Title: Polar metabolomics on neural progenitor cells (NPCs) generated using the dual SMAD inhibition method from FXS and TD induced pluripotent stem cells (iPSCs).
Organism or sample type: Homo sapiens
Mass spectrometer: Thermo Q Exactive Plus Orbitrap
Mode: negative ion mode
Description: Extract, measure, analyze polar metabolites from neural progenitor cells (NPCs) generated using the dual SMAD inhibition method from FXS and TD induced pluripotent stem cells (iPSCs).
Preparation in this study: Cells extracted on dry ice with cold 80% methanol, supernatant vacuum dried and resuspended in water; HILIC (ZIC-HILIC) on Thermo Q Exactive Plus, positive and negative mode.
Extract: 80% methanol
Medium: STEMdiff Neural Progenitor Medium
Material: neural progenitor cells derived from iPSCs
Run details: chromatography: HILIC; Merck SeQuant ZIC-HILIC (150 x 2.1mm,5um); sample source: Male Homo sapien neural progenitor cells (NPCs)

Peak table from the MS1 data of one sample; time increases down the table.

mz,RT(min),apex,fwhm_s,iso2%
133.762,9.65,2.0e5,10,-
74.992,9.65,1.5e5,10,-
374.957,9.65,1.4e5,13,-
413.871,9.65,1.4e5,23,-
330.880,9.65,1.4e5,26,-
319.037,9.67,7.4e5,11,3
266.968,9.67,6.7e5,13,-
133.062,9.67,3.8e5,11,-
198.917,9.67,3.2e5,30,-
434.864,9.67,2.4e5,16,-
310.998,9.67,2.0e5,6,-
474.813,9.67,1.8e5,26,-
308.992,9.67,1.3e5,9,-
415.035,9.67,1.3e5,10,-
317.058,9.67,7.6e5,9,4
412.870,9.69,5.8e5,24,-
223.056,9.69,3.4e5,10,-
472.934,9.69,1.4e5,13,-
278.975,9.69,1.3e5,7,-
232.902,9.69,1.3e5,24,-
383.113,9.70,1.3e5,11,-
387.118,9.72,6.1e5,10,-
276.980,9.72,2.2e5,13,-
165.018,9.72,2.2e5,9,-
212.075,9.72,2.0e5,18,-
232.990,9.72,1.3e5,10,-
454.839,9.72,1.8e5,13,-
532.842,9.72,1.5e5,17,-
117.020,9.74,1.0e6,6,-
85.039,9.74,2.0e5,17,-
336.887,9.74,1.9e5,14,-
223.083,9.74,1.7e5,3,-
129.038,9.74,1.6e5,10,-
260.079,9.74,1.3e5,4,-
406.076,9.77,3.4e5,9,-
387.010,9.77,1.9e5,10,-
308.099,9.77,1.0e6,9,-
394.846,9.77,1.5e5,13,-
356.862,9.77,1.3e5,13,-
80.964,9.79,1.0e6,14,-
